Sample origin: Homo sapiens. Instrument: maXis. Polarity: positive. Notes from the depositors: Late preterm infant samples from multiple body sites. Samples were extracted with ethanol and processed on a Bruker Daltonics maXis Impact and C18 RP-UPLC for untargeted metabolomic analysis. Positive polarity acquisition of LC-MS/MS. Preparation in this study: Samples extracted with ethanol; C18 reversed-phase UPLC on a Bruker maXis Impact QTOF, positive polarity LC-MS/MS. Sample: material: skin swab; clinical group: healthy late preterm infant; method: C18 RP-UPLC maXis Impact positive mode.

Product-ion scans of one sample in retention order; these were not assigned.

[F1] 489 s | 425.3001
strong, >25%: 425.300
weak, <25%: 121.104 133.102 152.998 180.993 385.192

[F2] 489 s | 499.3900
strong, >25%: 441.224 497.287 497.375 499.388
weak, <25%: 269.146 385.158 433.202 442.228

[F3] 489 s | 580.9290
strong, >25%: 175.137 180.996 235.009 244.989 263.002 337.120 579.366 579.412

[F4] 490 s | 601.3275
strong, >25%: 315.105 601.327
weak, <25%: 177.033 179.073 213.033 259.041 316.111 365.143 415.130 427.197 443.193 445.209 471.189 472.190 499.255 500.263 501.275 502.279 527.252 528.255 545.263 546.268

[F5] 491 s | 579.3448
strong, >25%: 180.995 235.007 263.003
weak, <25%: 152.998 162.984 181.999 189.000 191.016 199.006 216.995 219.012 237.059 244.991 264.007 281.014 291.071 293.123 319.067 337.077 375.131 393.142 449.206

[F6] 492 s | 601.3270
strong, >25%: 315.106 601.327
weak, <25%: 177.034 179.073 213.037 215.051 259.041 260.045 316.109 397.113 427.196 443.191 445.209 471.188 472.191 499.258 500.260 501.271 527.252 528.256 545.264 546.265

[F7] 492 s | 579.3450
strong, >25%: 180.995 235.007 263.002
weak, <25%: 152.999 162.983 191.017 199.006 216.997 219.011 236.008 237.060 244.992 264.006 275.075 281.014 291.071 293.123 319.066 337.079 375.130 393.141 449.205

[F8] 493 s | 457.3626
strong, >25%: 199.029 457.363
weak, <25%: 127.041 135.123 149.061 153.023 171.032 455.347

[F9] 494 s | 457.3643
strong, >25%: 199.030 457.364
weak, <25%: 121.106 127.042 149.065 149.139 171.035 173.140 455.355

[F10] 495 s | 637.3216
strong, >25%: 337.033 393.098 525.194 581.258 582.261 637.323
weak, <25%: 147.121 239.054 295.116 338.038 394.100 469.131 526.198 583.266

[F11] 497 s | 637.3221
strong, >25%: 337.033 393.097 525.194 581.258 582.262 637.322
weak, <25%: 147.121 239.055 295.117 325.206 338.037 394.099 469.128 526.198 583.263

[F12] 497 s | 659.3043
strong, >25%: 659.305
weak, <25%: 503.306 656.469 657.366 657.470

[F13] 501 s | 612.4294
strong, >25%: 612.429
weak, <25%: 117.092 133.088 180.994 265.128 269.145 417.249 608.883 609.374 609.853 610.348 610.424

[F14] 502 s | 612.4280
strong, >25%: 612.429
weak, <25%: 175.137 209.064 337.111 446.328 608.887 609.334 609.399 609.880 609.930 610.365 610.418

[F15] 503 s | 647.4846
strong, >25%: 337.114 647.486
weak, <25%: 338.117 644.413 645.365 645.426

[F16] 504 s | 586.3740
strong, >25%: 586.370
weak, <25%: 133.090 169.031 213.058 323.097 367.122 401.307 445.324 489.345 499.202 507.282 558.033 577.406 583.400 583.908 584.402

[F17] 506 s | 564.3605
strong, >25%: 207.143 564.356
weak, <25%: 101.062 124.051 125.005 165.094 207.107 249.157 251.135 252.138 267.162 323.095 357.272 367.124 368.365 401.294 419.229 445.316 507.289 561.384 561.422 562.378

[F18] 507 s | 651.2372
strong, >25%: 337.114
weak, <25%: 309.288 310.289 338.117 648.489

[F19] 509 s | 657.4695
strong, >25%: 657.470
weak, <25%: 655.409 655.473

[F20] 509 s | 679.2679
strong, >25%: 337.113 365.145
weak, <25%: 309.288 338.117 366.149 367.152 677.460

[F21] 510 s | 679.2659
strong, >25%: 337.113 365.146 366.149
weak, <25%: 309.289 338.119 367.151 676.516

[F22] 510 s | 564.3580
strong, >25%: 207.106 207.141 564.360
weak, <25%: 165.092 208.146 249.154 251.132 252.137 266.153 267.164 268.163 309.290 323.095 367.121 401.297 411.155 445.326 489.358 533.373 561.392 561.891 562.389

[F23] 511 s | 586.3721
strong, >25%: 586.368
weak, <25%: 125.002 133.090 169.030 287.158 323.088 367.118 401.299 411.146 437.242 441.327 445.323 471.345 489.353 490.346 533.377 558.030 559.395 577.411 583.422 583.911 584.417

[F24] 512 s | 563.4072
strong, >25%: 207.103 207.140 251.131
weak, <25%: 124.052 125.003 165.095 208.107 208.142 249.149 266.155 267.162 367.120 401.300 411.149 489.351 499.197 515.377 533.393 560.431 561.396 561.896 563.407

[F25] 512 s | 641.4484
strong, >25%: 641.448
weak, <25%: 117.091 133.087 175.138 313.206 325.205 337.115 371.253 389.264 638.416 639.402 639.453

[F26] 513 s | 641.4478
strong, >25%: 641.449
weak, <25%: 325.207 337.110 621.441 638.430 638.890 639.400 639.907

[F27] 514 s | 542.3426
strong, >25%: 542.344
weak, <25%: 337.114 367.123 411.147 445.325 489.360 533.379 539.387 539.887 540.390

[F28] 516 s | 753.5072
strong, >25%: 753.505
weak, <25%: 323.095 337.111 367.123 383.281 401.296 445.327 489.354 490.355 507.283 751.537 751.956

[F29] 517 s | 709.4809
strong, >25%: 365.145 709.479
weak, <25%: 108.088 115.078 117.093 137.110 157.126 323.095 337.114 366.148 367.118 401.299 402.297 445.322 446.318 481.272 489.350 505.338 569.301 707.425 707.506 707.928

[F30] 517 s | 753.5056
strong, >25%: 753.505
weak, <25%: 133.089 323.098 337.111 365.146 367.124 383.281 401.300 411.156 445.325 446.331 489.353 507.280 751.486 751.536

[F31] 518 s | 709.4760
strong, >25%: 365.145 709.478
weak, <25%: 137.109 233.181 323.095 337.110 339.260 357.268 366.148 367.122 383.288 401.295 402.301 427.314 445.325 489.353 505.351 621.435 706.445 706.496 707.422 707.503

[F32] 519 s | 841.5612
strong, >25%: 841.558
weak, <25%: 323.091 365.141 367.123 401.296 411.158 427.313 445.324 489.352 490.348 533.380 551.316 839.599

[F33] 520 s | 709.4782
strong, >25%: 365.143 709.476
weak, <25%: 108.088 115.079 117.094 157.126 233.182 323.093 337.109 357.273 366.148 367.119 367.153 401.296 402.297 445.333 507.284 621.425 679.473 706.483 707.412 707.505

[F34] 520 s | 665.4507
strong, >25%: 665.450
weak, <25%: 279.066 323.092 339.253 357.267 358.273 367.123 401.298 402.302 445.326 464.263 525.293 526.290 662.523 663.410 663.476 663.906

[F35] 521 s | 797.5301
strong, >25%: 797.532
weak, <25%: 184.077 279.060 323.096 337.112 357.264 367.122 383.288 401.301 402.301 427.318 445.323 481.354 489.346 496.347 507.280 794.454 795.568

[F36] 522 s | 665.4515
strong, >25%: 665.452
weak, <25%: 279.066 323.093 325.214 337.117 339.263 357.269 358.275 367.116 401.299 402.299 445.324 481.261 663.401 663.480 663.906

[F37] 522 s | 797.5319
strong, >25%: 797.531
weak, <25%: 184.077 323.092 337.112 357.273 367.115 383.285 401.297 402.299 411.156 445.326 463.255 481.265 489.356 507.274 794.588 795.488 795.555

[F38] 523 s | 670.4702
strong, >25%: 670.469
weak, <25%: 365.143 667.425 667.466 667.526 668.382 668.428 668.494

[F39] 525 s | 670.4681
strong, >25%: 670.469
weak, <25%: 117.091 389.262 563.386 621.426 667.457 667.518 668.523

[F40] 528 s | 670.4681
strong, >25%: 670.469
weak, <25%: 117.086 175.138 337.117 365.146 389.262 407.208 447.304 505.340 621.433 667.454 667.528 668.430 668.527

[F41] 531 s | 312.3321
strong, >25%: 149.062 312.332
weak, <25%: 88.077 105.036 116.974 150.067 310.327

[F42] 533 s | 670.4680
strong, >25%: 670.464
weak, <25%: 197.011 325.202 365.146 389.254 407.216 666.452 667.456 668.414 668.482

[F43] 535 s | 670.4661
strong, >25%: 670.465
weak, <25%: 365.142 667.422 667.451 668.429

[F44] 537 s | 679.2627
strong, >25%: 337.111 365.143
weak, <25%: 108.087 117.092 338.114 339.113 366.145 367.150

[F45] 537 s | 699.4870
strong, >25%: 699.487
weak, <25%: 117.093 157.128 175.136 215.148 233.177 337.110 384.336 389.265 447.311 505.339 679.471 696.410 696.447 696.925 697.441

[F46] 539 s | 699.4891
strong, >25%: 699.487
weak, <25%: 99.083 117.092 157.124 175.139 233.181 337.109 384.331 389.257 401.365 447.306 563.392 621.436 679.480 696.471 697.492 697.575

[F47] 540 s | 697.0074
strong, >25%: 117.090 175.139 186.126 313.215 389.260 429.290 447.297 505.348 621.436 622.432 693.485 695.447

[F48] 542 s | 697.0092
strong, >25%: 384.334 401.361 665.606
weak, <25%: 105.069 115.076 175.137 337.109 355.296 385.333 389.254 402.366 447.308 505.349 563.385 693.486 694.477 695.461

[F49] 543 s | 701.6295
strong, >25%: 384.333 401.360 665.608 698.479 698.983 699.487 699.988
weak, <25%: 117.072 117.092 131.086 175.134 355.306 356.313 365.140 367.300 385.335 386.343 402.362 666.610 667.608

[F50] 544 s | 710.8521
strong, >25%: 365.143 366.146
weak, <25%: 108.089 115.076 117.093 137.109 157.127 166.129 175.136 233.178 279.061 323.089 337.107 357.269 389.260 401.295 505.348 563.383 707.479 707.509 707.834 708.506

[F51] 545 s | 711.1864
strong, >25%: 365.142 709.474
weak, <25%: 108.085 117.094 137.109 157.126 175.135 323.092 337.106 357.269 366.145 389.254 401.296 447.305 505.338 563.373 621.421 679.465 707.838 708.344 708.500 708.846

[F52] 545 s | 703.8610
strong, >25%: 365.143 384.334 385.335 401.361 665.609 700.488
weak, <25%: 87.048 105.070 115.077 117.093 131.086 175.135 355.306 366.143 367.307 386.339 402.361 666.613 667.615 699.986 700.988 701.525

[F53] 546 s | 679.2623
strong, >25%: 337.111 365.142 381.390
weak, <25%: 100.114 115.075 117.092 175.136 338.113 364.365 366.145 367.146 382.392 645.639 646.646 663.654 677.461

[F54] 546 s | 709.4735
strong, >25%: 365.142 366.147 709.473
weak, <25%: 99.081 108.087 115.075 117.093 137.110 157.126 166.132 175.136 233.183 323.093 337.116 357.270 401.295 445.326 505.341 563.388 707.342 707.493 707.843

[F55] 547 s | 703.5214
strong, >25%: 365.143 384.333 385.339 401.359 665.610 699.988 700.492
weak, <25%: 99.081 105.069 108.088 117.093 157.124 175.135 233.181 355.307 366.144 386.349 402.365 666.608 699.481 700.991 701.519

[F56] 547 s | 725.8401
strong, >25%: 723.487 723.611 725.839
weak, <25%: 115.077 117.091 157.104 157.123 175.137 323.086 337.109 371.249 389.261 401.302 409.279 447.303 467.314 496.352 525.362 563.379 621.345 679.473 723.411

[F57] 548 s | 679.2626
strong, >25%: 337.110 365.142
weak, <25%: 338.112 364.361 366.144 367.145 381.390 645.637 646.648 677.422 677.455

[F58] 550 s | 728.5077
strong, >25%: 725.841 728.506
weak, <25%: 117.093 157.107 175.133 186.127 337.122 365.152 389.260 447.303 505.343 506.347 563.367 621.425 724.979 725.366 725.409 725.505 725.601 726.177 726.513 726.840

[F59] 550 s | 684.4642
strong, >25%: 381.393 645.640 646.643 684.465
weak, <25%: 337.109 338.117 339.108 364.363 365.144 366.147 367.146 382.394 447.312 647.635 664.650 680.952 681.416 681.454 682.494

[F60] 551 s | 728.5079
strong, >25%: 728.510
weak, <25%: 117.092 157.105 175.138 186.127 233.183 291.218 337.109 371.244 389.261 447.304 505.348 506.346 563.388 621.433 679.471 725.504 725.667 725.839 726.176 726.510 726.839

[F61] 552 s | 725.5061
strong, >25%: 723.486 725.508
weak, <25%: 99.081 117.092 157.124 175.135 233.180 331.222 337.109 380.260 389.260 409.272 438.302 447.299 496.349 505.343 563.394 621.428 679.473 680.470 723.413 723.609

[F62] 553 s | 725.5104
strong, >25%: 337.110 723.487 725.505
weak, <25%: 115.076 117.091 157.105 157.126 175.135 215.151 233.180 331.212 338.110 389.258 438.296 447.302 496.344 505.342 563.378 621.422 679.470 723.412 723.608

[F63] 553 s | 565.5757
strong, >25%: 282.284 310.315 327.344
weak, <25%: 281.301 283.287 299.313 300.314 309.329 311.318 312.310 563.395 565.570
